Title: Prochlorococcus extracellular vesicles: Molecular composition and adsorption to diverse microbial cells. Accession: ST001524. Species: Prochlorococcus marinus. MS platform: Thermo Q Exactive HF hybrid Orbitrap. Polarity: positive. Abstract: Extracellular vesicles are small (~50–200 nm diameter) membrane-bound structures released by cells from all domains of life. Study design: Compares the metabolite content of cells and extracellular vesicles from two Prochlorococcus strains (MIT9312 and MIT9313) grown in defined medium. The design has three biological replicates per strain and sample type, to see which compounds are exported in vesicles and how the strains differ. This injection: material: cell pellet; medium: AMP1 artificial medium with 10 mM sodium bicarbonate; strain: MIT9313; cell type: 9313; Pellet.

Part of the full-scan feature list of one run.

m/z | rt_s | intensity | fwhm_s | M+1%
353.937 | 858 | 8.7e4 | 14 | -
503.294 | 859 | 3.6e5 | 13 | -
183.965 | 859 | 1.1e5 | 48 | -
252.151 | 859 | 9.2e4 | 12 | -
540.852 | 862 | 1.2e5 | 33 | 38
504.297 | 862 | 8.8e4 | 14 | -
223.977 | 862 | 7.4e4 | 32 | -
391.094 | 862 | 7.1e4 | 36 | -
585.878 | 863 | 1.2e5 | 31 | -
499.824 | 863 | 8.6e4 | 31 | -
312.041 | 864 | 4.2e5 | 8 | -
516.851 | 864 | 1.1e5 | 16 | -
142.938 | 864 | 8.1e4 | 40 | -
475.837 | 864 | 8.1e4 | 13 | -
401.870 | 865 | 1.1e5 | 16 | -
562.834 | 865 | 7.3e4 | 20 | -
322.946 | 866 | 3.4e5 | 43 | 15
173.140 | 866 | 1.6e5 | 20 | -
603.847 | 867 | 6.9e4 | 18 | -
442.883 | 868 | 1.4e5 | 14 | 36
384.934 | 868 | 1.3e5 | 20 | -
281.920 | 868 | 7.8e4 | 30 | -
404.987 | 869 | 1.3e5 | 43 | 34
324.943 | 869 | 8.7e4 | 27 | -
363.960 | 870 | 1.6e5 | 26 | 29
299.981 | 871 | 1.3e5 | 33 | -
166.046 | 871 | 1.2e5 | 319 | -
325.030 | 871 | 9.3e4 | 31 | -
344.916 | 871 | 7.8e4 | 22 | -
242.977 | 871 | 6.9e4 | 28 | -
224.979 | 872 | 5.2e5 | 32 | -
348.967 | 872 | 1.7e5 | 32 | -
266.006 | 872 | 1.2e5 | 37 | -
88.088 | 872 | 9.1e4 | 34 | -
284.004 | 873 | 4.1e5 | 34 | 30
157.108 | 873 | 1.2e5 | 30 | -
282.970 | 875 | 3.6e5 | 31 | 29
184.030 | 875 | 1.9e5 | 82 | -
226.977 | 876 | 8.2e4 | 33 | -
298.947 | 876 | 8.0e4 | 25 | -
406.916 | 876 | 7.2e4 | 18 | -
284.967 | 878 | 1.1e5 | 31 | -
473.964 | 878 | 1.1e5 | 25 | 48
327.994 | 879 | 1.2e5 | 29 | -
340.960 | 879 | 1.3e5 | 33 | -
341.995 | 881 | 8.4e4 | 27 | -
223.945 | 882 | 1.5e5 | 29 | -
281.936 | 882 | 1.0e5 | 34 | 32
225.207 | 885 | 1.8e5 | 491 | -
142.120 | 887 | 6.6e4 | 8 | -
116.082 | 891 | 6.5e5 | 47 | -
209.052 | 891 | 1.1e5 | 65 | -
339.926 | 891 | 7.5e4 | 25 | -
880.190 | 892 | 1.5e5 | 10 | 32
476.188 | 893 | 2.1e5 | 10 | 22
113.108 | 895 | 1.2e5 | 4 | -
628.053 | 895 | 8.5e4 | 10 | -
606.085 | 896 | 3.4e5 | 11 | 22
444.032 | 896 | 1.1e5 | 10 | -
338.102 | 897 | 7.2e4 | 44 | -
195.025 | 898 | 1.1e5 | 19 | -
236.052 | 898 | 9.5e4 | 17 | -
143.067 | 898 | 7.9e4 | 63 | -
292.982 | 898 | 7.2e4 | 13 | -
217.007 | 899 | 7.4e4 | 18 | -
166.082 | 900 | 9.5e4 | 86 | -
310.009 | 901 | 1.9e5 | 12 | -
253.016 | 901 | 8.1e4 | 25 | -
249.072 | 901 | 7.5e4 | 42 | -
100.087 | 906 | 7.4e5 | 32 | -
411.011 | 911 | 1.3e5 | 9 | -
324.015 | 912 | 7.7e5 | 10 | 7
308.091 | 912 | 5.4e5 | 9 | 10
365.049 | 912 | 8.7e4 | 20 | -
126.041 | 919 | 6.8e4 | 425 | -
203.150 | 920 | 1.8e5 | 15 | -
182.032 | 926 | 6.0e5 | 389 | 6
128.118 | 928 | 2.0e5 | 70 | -
610.184 | 933 | 6.1e5 | 4 | 55
199.180 | 933 | 2.0e5 | 4 | -
187.126 | 933 | 8.4e4 | 4 | -
684.203 | 933 | 7.1e4 | 9 | -
744.083 | 934 | 1.3e5 | 61 | -
367.094 | 934 | 6.9e4 | 43 | -
279.001 | 935 | 6.8e4 | 250 | -
492.035 | 940 | 1.2e5 | 52 | -
320.145 | 941 | 6.9e4 | 53 | -
598.068 | 944 | 1.0e5 | 13 | -
124.038 | 944 | 7.1e4 | 407 | -
298.059 | 946 | 8.4e4 | 69 | -
575.003 | 947 | 9.1e4 | 52 | -
428.037 | 950 | 4.5e5 | 66 | -
297.057 | 950 | 4.1e5 | 97 | -
491.033 | 950 | 3.9e5 | 71 | -
101.108 | 951 | 7.0e4 | 104 | -
493.031 | 953 | 7.5e4 | 81 | -
106.087 | 956 | 1.4e5 | 482 | -
648.051 | 968 | 1.9e5 | 10 | -
557.141 | 968 | 7.7e4 | 83 | -
422.036 | 968 | 7.2e4 | 48 | -
